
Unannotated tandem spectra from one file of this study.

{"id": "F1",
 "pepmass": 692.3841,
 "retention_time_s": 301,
 "peak_list": [[53.039,1105],[55.054,1827],[57.034,743],[61.029,1171],[67.054,4016],[69.034,3466],[69.070,1841],[79.054,4077],[81.034,1265],[81.070,9999],[85.028,8144],[91.054,5200],[93.070,8783],[95.049,1224],[95.085,4509],[97.028,3208],[105.045,724],[105.070,6557],[107.085,4006],[109.028,681],[109.101,1820],[117.070,1467],[119.085,6108],[121.101,3515],[127.039,639],[129.070,706],[131.085,2481],[133.101,2502],[142.078,640],[143.086,1283],[145.101,2888],[147.117,1056],[157.101,1660],[159.117,1820],[171.116,748],[173.132,753]]}

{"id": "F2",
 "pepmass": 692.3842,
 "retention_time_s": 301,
 "peak_list": [[67.054,1870],[69.034,1705],[69.070,1691],[79.054,1720],[81.070,8642],[85.028,9999],[91.054,1692],[93.070,7558],[95.086,5082],[97.028,3454],[105.070,3740],[107.085,4157],[109.028,979],[109.101,3142],[119.085,5405],[121.101,7109],[123.117,967],[127.039,2196],[131.085,1487],[133.101,3225],[135.117,1745],[145.050,1380],[145.101,2898],[147.117,2309],[149.132,1922],[157.101,1503],[159.117,2885],[161.132,2423],[171.117,1319],[173.132,1443],[185.132,1001],[187.148,1185],[189.163,1229],[199.148,1302],[201.163,1033],[255.210,802]]}

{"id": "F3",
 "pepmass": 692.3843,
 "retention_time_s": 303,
 "peak_list": [[53.039,1529],[55.054,1817],[57.034,881],[61.029,934],[67.054,3877],[69.034,3161],[69.070,2123],[79.054,4043],[81.033,1067],[81.070,9999],[85.028,8036],[91.054,5331],[93.070,8637],[95.049,1113],[95.085,4741],[97.028,3371],[105.044,641],[105.070,6459],[107.085,4047],[109.101,1892],[117.070,1372],[119.086,5834],[121.101,3786],[127.039,750],[129.070,740],[131.085,2485],[133.101,2191],[142.078,800],[143.085,1064],[145.101,3073],[147.117,961],[157.101,1509],[159.117,1953],[161.132,621],[171.117,827],[187.148,685]]}

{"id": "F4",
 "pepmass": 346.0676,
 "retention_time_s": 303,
 "peak_list": [[103.858,6205],[178.206,6039],[197.892,5649],[201.057,7167],[220.020,9999],[243.027,6791],[246.887,6596],[288.026,7831],[303.048,9984]]}

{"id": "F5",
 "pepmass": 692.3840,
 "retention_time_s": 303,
 "peak_list": [[67.054,1830],[69.034,1422],[69.070,1367],[79.054,1653],[81.033,831],[81.070,7870],[85.028,9999],[91.055,1333],[93.070,6782],[95.049,904],[95.085,4506],[97.028,3081],[105.070,3950],[107.085,4018],[109.028,955],[109.101,2697],[119.086,5346],[121.101,6713],[123.116,1011],[127.039,2491],[131.086,1058],[133.101,3266],[135.117,1554],[145.050,1359],[145.101,2973],[147.116,2256],[149.133,1571],[157.101,1335],[159.117,2491],[161.132,2191],[171.117,1318],[173.132,1208],[185.133,973],[187.148,944],[189.164,1548],[199.148,1394]]}

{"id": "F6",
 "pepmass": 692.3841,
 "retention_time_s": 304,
 "peak_list": [[69.033,1011],[69.070,1277],[79.054,963],[81.070,6928],[85.028,9999],[93.070,5400],[95.086,4965],[97.028,2983],[105.070,2214],[107.086,3535],[109.101,3552],[119.085,4687],[121.101,8666],[123.117,1835],[127.039,3659],[131.085,987],[133.101,3427],[135.117,2846],[145.049,5097],[145.101,2497],[147.117,2890],[149.132,3745],[157.101,950],[159.117,2881],[161.132,3952],[171.117,1094],[173.132,1448],[175.148,1075],[185.132,1319],[187.149,1553],[189.163,3877],[199.148,1769],[201.163,2182],[202.171,990],[227.180,1626],[255.210,4099]]}

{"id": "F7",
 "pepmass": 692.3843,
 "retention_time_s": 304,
 "peak_list": [[61.029,962],[67.054,1665],[69.033,1496],[69.070,1761],[79.054,1505],[81.070,7480],[85.028,9999],[91.054,1618],[93.070,6943],[95.085,4589],[97.029,3088],[105.070,3496],[107.085,4025],[109.028,1111],[109.101,3376],[119.085,5419],[121.101,6523],[127.039,2666],[131.085,1214],[133.101,2939],[135.117,1559],[145.049,1614],[145.101,3227],[147.117,2549],[149.132,1543],[157.101,1269],[159.117,2890],[161.132,2519],[171.117,1306],[173.132,945],[185.132,1139],[187.147,1044],[189.164,1152],[199.147,1571],[201.166,758],[220.033,576]]}

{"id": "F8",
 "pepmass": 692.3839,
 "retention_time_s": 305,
 "peak_list": [[69.070,1505],[81.070,7133],[85.028,9999],[93.070,5580],[95.086,4707],[97.029,2693],[105.070,1968],[107.085,4538],[109.029,703],[109.101,4025],[119.085,5580],[121.101,8900],[123.117,1503],[127.039,3154],[131.085,626],[133.101,2654],[135.117,2403],[145.050,4414],[145.101,2710],[147.081,759],[147.117,2683],[149.133,3388],[157.102,738],[159.116,2964],[161.132,3862],[173.133,1902],[175.147,1138],[185.134,1257],[187.149,2058],[189.164,3457],[199.148,1777],[201.164,1715],[202.172,620],[213.164,1190],[227.180,2129],[255.212,3706]]}

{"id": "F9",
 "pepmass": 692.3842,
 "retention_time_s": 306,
 "peak_list": [[67.054,2272],[69.034,2398],[69.070,2275],[79.054,963],[81.070,9999],[85.029,9325],[91.054,1092],[93.070,7001],[95.086,6010],[97.028,3442],[105.070,4106],[107.085,4692],[109.101,2367],[119.085,6840],[121.101,7436],[127.039,999],[131.086,748],[133.102,2373],[135.117,1121],[145.050,783],[145.101,3408],[147.117,2008],[149.133,1406],[157.100,763],[159.117,2859],[160.063,615],[161.133,2627],[171.117,1019],[185.131,824],[189.163,1214],[201.164,798],[220.032,1098],[280.164,613],[343.217,570],[503.218,611]]}

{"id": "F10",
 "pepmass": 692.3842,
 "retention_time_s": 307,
 "peak_list": [[81.070,7221],[83.086,1038],[85.029,9999],[93.070,6054],[95.086,4563],[97.029,1957],[107.086,1820],[109.101,2202],[119.086,5087],[121.101,9447],[127.039,3574],[133.102,1741],[135.117,1366],[145.050,6191],[145.101,1786],[147.117,1996],[149.133,1215],[159.117,1122],[161.132,3918],[168.165,939],[189.164,1972],[201.163,1279],[220.022,1525],[227.179,1363],[255.210,1937]]}

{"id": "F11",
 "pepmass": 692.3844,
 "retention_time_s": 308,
 "peak_list": [[81.070,7016],[85.028,9999],[93.070,7031],[95.085,6562],[109.101,2420],[110.023,1516],[119.085,2932],[121.101,8691],[127.039,2939],[135.116,2146],[145.050,4751],[161.132,2861],[176.062,1837],[189.164,3269],[199.149,2024],[220.031,1787],[255.210,3881],[456.153,1854]]}

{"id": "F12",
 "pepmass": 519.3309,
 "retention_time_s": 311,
 "peak_list": [[115.091,365],[131.085,410],[147.117,609],[173.132,438],[187.147,746],[201.163,1526],[201.911,380],[219.173,396],[220.026,622],[235.134,485],[271.130,9999],[279.008,335]]}

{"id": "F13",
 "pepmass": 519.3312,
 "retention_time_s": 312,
 "peak_list": [[79.054,785],[81.070,907],[91.954,733],[93.070,1784],[95.085,748],[105.070,5634],[107.085,3476],[109.101,928],[119.086,9999],[121.065,874],[121.100,1099],[131.085,4716],[133.101,4218],[135.116,1085],[145.101,4377],[147.117,6269],[159.117,1205],[161.132,1651],[171.117,1005],[173.132,1852],[175.147,897],[185.132,837],[187.149,1003],[220.020,950],[261.984,705],[312.781,734]]}

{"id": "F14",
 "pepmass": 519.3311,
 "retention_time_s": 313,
 "peak_list": [[95.086,474],[119.086,653],[131.085,638],[133.101,701],[147.117,3227],[173.132,756],[175.148,705],[187.148,1728],[189.127,1028],[191.143,627],[201.164,1977],[220.037,879],[271.131,9999],[318.180,540],[385.244,596],[506.164,458]]}

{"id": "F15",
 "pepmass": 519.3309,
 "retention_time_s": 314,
 "peak_list": [[105.935,308],[119.086,377],[131.085,328],[133.102,390],[147.117,1483],[173.132,377],[187.149,1632],[191.143,384],[201.162,2106],[220.039,510],[235.133,341],[271.130,9999],[437.307,316]]}

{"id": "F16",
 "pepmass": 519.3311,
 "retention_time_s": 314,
 "peak_list": [[93.070,3244],[105.070,7699],[107.086,3723],[119.086,9999],[131.086,8622],[133.101,5991],[135.116,2593],[145.102,2602],[147.117,7192],[159.118,1672],[161.133,2876],[173.132,1852],[187.148,2042],[220.043,1771],[358.363,1698]]}

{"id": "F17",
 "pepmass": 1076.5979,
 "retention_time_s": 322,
 "peak_list": [[149.133,967],[157.048,589],[163.060,683],[163.148,795],[171.066,774],[177.164,780],[189.164,2149],[191.179,9999],[195.066,984],[201.164,3462],[203.179,7416],[205.194,5434],[217.196,677],[225.076,4816],[231.211,802],[243.087,2204],[247.170,2785],[249.185,2632],[255.087,872],[261.098,565],[261.185,771],[269.225,586],[279.108,897],[289.215,700],[304.250,2300],[393.352,2394],[411.363,985],[439.356,6093],[701.374,555]]}

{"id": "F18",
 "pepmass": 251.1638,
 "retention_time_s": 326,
 "peak_list": [[83.085,908],[97.028,1272],[107.086,437],[111.044,1064],[121.101,437],[123.080,443],[123.117,1416],[135.117,397],[145.101,1230],[163.075,315],[163.148,1307],[165.091,1667],[173.133,553],[177.091,351],[179.106,501],[187.148,3430],[191.106,426],[191.141,450],[205.159,2673],[215.143,1234],[220.024,572],[221.153,9999],[233.153,6742],[251.163,7289]]}

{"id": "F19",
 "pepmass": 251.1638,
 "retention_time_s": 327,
 "peak_list": [[55.055,500],[61.019,391],[83.085,1019],[93.070,490],[95.085,699],[97.028,3945],[107.085,2123],[108.019,405],[109.065,552],[109.101,749],[111.044,2306],[121.101,806],[123.117,3342],[135.081,542],[135.117,532],[145.102,3076],[149.094,456],[159.116,782],[163.148,2047],[165.091,6030],[172.124,718],[173.132,659],[177.091,630],[179.107,933],[185.133,521],[187.148,4799],[191.107,1800],[193.122,576],[205.159,1056],[215.141,576],[220.029,684],[221.154,9999],[233.153,2876],[251.164,1076]]}

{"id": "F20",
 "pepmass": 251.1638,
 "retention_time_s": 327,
 "peak_list": [[55.054,4104],[57.070,1402],[67.054,3579],[69.034,4851],[69.070,1262],[81.070,3242],[83.085,3391],[91.054,1715],[93.070,1936],[95.085,1988],[97.028,9999],[99.044,1334],[105.070,3325],[107.085,4958],[109.065,5400],[109.101,1711],[111.044,1835],[119.086,4035],[121.064,895],[121.101,4636],[123.080,3215],[123.116,1994],[133.101,3488],[135.117,1485],[137.096,1687],[145.101,4882],[147.080,1111],[157.102,2971],[159.117,981],[165.091,8691],[171.116,1003],[172.124,1660],[173.097,992],[187.149,1193],[220.020,984],[221.153,1407]]}

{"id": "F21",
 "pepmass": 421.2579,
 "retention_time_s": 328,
 "peak_list": [[79.054,1438],[81.070,2442],[93.070,2605],[95.086,2939],[97.065,1858],[105.070,6415],[107.085,6537],[117.070,2154],[119.085,7660],[131.086,9018],[133.101,6122],[143.085,2519],[145.101,9760],[147.118,5190],[149.097,1828],[157.101,5937],[159.117,9823],[171.117,9999],[173.132,7929],[181.101,1795],[183.117,2995],[185.133,2510],[195.116,2164],[197.131,1669],[199.148,7763],[209.133,2126],[213.163,2004],[225.164,1749],[255.175,2307],[255.210,2313],[265.195,8173],[283.206,3039]]}

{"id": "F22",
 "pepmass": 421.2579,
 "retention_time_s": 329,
 "peak_list": [[55.055,1424],[67.054,2986],[79.054,6401],[81.070,6386],[91.054,5039],[93.070,7236],[97.065,1655],[105.070,8319],[107.085,2590],[117.070,2491],[119.085,5244],[129.070,2605],[131.086,9999],[133.101,5302],[141.071,1435],[143.086,6215],[145.102,2400],[157.102,6396],[159.118,1438],[169.102,1955],[171.117,2981],[173.132,1958],[181.101,1565],[185.132,1821],[199.149,2218],[304.257,2038]]}

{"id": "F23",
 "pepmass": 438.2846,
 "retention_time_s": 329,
 "peak_list": [[57.996,5414],[71.824,6381],[220.031,9999]]}

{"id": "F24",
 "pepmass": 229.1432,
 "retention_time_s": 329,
 "peak_list": [[67.054,478],[81.070,2398],[93.070,470],[95.086,477],[107.085,1072],[109.101,557],[123.117,9999],[133.101,633],[151.112,6367],[169.122,327],[183.138,990]]}

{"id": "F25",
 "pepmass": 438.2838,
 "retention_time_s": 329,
 "peak_list": [[58.079,8066],[70.074,7958],[146.061,9999],[155.019,7792],[220.044,9179],[397.320,8798]]}

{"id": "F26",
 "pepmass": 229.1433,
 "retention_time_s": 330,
 "peak_list": [[57.070,341],[67.054,1255],[79.054,319],[81.033,418],[81.070,6699],[93.070,721],[95.085,1079],[107.086,1994],[109.065,685],[109.101,1000],[123.117,9999],[133.101,1001],[151.112,4538]]}

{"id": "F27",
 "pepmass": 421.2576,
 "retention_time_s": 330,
 "peak_list": [[70.956,6860],[119.086,9999],[131.085,8730],[159.117,7983],[187.151,9428],[213.113,8027],[220.033,9608],[265.197,8979]]}

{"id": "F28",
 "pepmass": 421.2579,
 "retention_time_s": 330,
 "peak_list": [[91.055,8827],[93.070,7778],[95.086,6049],[105.069,6996],[107.085,7885],[119.085,7592],[145.102,8144],[220.031,9999]]}

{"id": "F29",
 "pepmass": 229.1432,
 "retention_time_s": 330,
 "peak_list": [[67.054,416],[81.070,2284],[93.070,524],[95.086,397],[107.085,1102],[109.101,488],[123.117,9999],[133.101,651],[151.112,6332],[183.138,995]]}

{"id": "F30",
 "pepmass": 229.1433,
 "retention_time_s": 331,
 "peak_list": [[53.039,735],[55.054,633],[59.049,402],[67.054,2224],[69.070,417],[79.054,1133],[81.033,475],[81.070,9999],[93.070,440],[95.086,887],[105.070,608],[107.086,984],[109.065,679],[109.101,359],[123.117,1871]]}

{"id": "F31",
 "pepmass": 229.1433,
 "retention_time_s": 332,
 "peak_list": [[55.935,472],[59.050,431],[67.054,1940],[67.077,441],[68.906,410],[81.070,7436],[93.070,814],[95.085,657],[105.071,445],[105.955,402],[107.086,2059],[109.065,660],[109.101,868],[113.060,417],[123.117,9999],[133.101,665],[151.112,4055],[159.080,553],[170.109,752],[171.080,818],[173.096,607],[187.112,643],[201.126,493],[211.112,787],[218.146,1550]]}

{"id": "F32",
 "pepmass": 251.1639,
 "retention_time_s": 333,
 "peak_list": [[95.085,8272],[107.085,7015],[109.064,7502],[131.086,7890],[138.989,5807],[145.101,9846],[159.081,9500],[165.090,9224],[209.096,7749],[220.026,7655],[221.154,9999],[236.119,8213]]}

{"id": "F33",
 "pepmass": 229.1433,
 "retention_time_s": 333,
 "peak_list": [[67.054,468],[81.070,2658],[95.085,437],[107.085,1598],[109.101,419],[121.065,662],[123.117,9999],[133.101,482],[145.101,499],[151.112,6786],[159.080,869],[159.116,417],[171.080,4777],[173.096,3664],[183.117,768],[187.111,1664],[201.128,588],[211.112,2436],[211.148,532],[220.027,773]]}

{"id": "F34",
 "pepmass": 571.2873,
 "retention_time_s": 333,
 "peak_list": [[67.054,2934],[69.034,9999],[91.054,2600],[93.070,3352],[95.085,2710],[105.070,2556],[109.101,2795],[119.085,3081],[141.070,2058],[143.085,2270],[153.070,1874],[154.077,3164],[155.085,2519],[169.101,5644],[193.101,2081],[197.096,9037],[199.112,2644],[206.109,2058],[207.117,2364],[218.109,1853],[219.117,2311],[223.112,2085],[225.091,4497],[232.124,2063],[233.133,3169],[235.111,3542],[236.119,2486],[237.127,1843],[247.148,2004],[249.127,2315],[261.127,2467],[263.106,3142],[273.128,2063],[275.143,3008],[287.143,2761],[293.153,2566]]}

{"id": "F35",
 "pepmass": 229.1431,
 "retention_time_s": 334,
 "peak_list": [[57.070,380],[59.971,325],[67.054,431],[81.070,2831],[95.049,371],[95.085,522],[107.085,676],[109.102,356],[119.085,558],[121.065,1658],[121.100,476],[123.117,6221],[131.085,1412],[133.101,446],[143.085,678],[145.101,1543],[151.112,3428],[155.084,528],[159.080,3976],[159.117,1519],[168.094,481],[169.102,457],[170.109,670],[171.080,9999],[172.089,699],[173.096,7778],[173.133,1513],[183.116,2242],[185.131,617],[186.103,1490],[187.112,2776],[201.127,2377],[211.112,3445],[211.147,490],[220.033,424]]}

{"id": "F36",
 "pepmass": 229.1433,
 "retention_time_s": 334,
 "peak_list": [[67.055,808],[69.033,520],[74.949,513],[81.070,2788],[93.070,702],[107.085,865],[121.065,747],[123.117,8056],[142.031,517],[143.086,682],[145.101,1173],[151.112,5124],[159.081,3934],[159.117,1175],[168.095,721],[170.108,811],[171.080,9999],[172.088,678],[173.096,8376],[173.132,870],[183.118,3774],[183.135,773],[185.133,780],[187.112,3600],[201.127,3365],[211.111,5110]]}

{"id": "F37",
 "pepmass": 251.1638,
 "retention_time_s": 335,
 "peak_list": [[59.049,415],[67.054,652],[93.070,596],[98.984,9999],[107.086,656],[142.013,401],[145.103,525],[163.039,1937],[165.091,543],[183.203,445],[191.071,871],[220.029,762]]}

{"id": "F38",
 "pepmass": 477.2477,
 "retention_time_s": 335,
 "peak_list": [[55.054,3623],[67.054,6235],[69.070,3559],[79.054,5703],[81.070,9999],[91.054,9052],[93.070,6176],[95.086,4843],[105.070,9809],[107.085,4204],[117.070,3488],[119.086,7529],[128.062,2802],[129.070,4558],[131.085,6640],[133.101,3254],[141.070,2688],[142.078,7143],[143.085,6659],[145.101,5663],[155.085,7109],[156.093,5756],[157.101,6415],[159.117,2868],[167.085,3335],[168.093,2656],[169.101,8720],[170.109,2673],[171.116,3244],[173.096,3166],[181.101,3039],[182.109,2971],[183.117,3405],[185.096,2920],[197.132,2025],[214.925,3764]]}

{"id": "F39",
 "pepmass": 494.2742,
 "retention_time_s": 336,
 "peak_list": [[53.974,1466],[55.991,1421],[59.929,1189],[66.936,1505],[69.034,1385],[92.100,1405],[142.032,1300],[149.096,5444],[150.101,1501],[194.991,1540],[218.155,4309],[322.156,1733],[346.189,2510],[364.199,2499],[430.249,1395],[448.255,9999],[476.251,5986]]}

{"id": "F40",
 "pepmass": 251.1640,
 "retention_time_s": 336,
 "peak_list": [[65.894,610],[97.029,599],[98.984,9999],[107.086,848],[163.148,592],[165.090,786],[187.148,940],[205.159,640],[219.063,648],[220.032,1048],[221.154,3642],[233.154,2707],[251.165,2494]]}
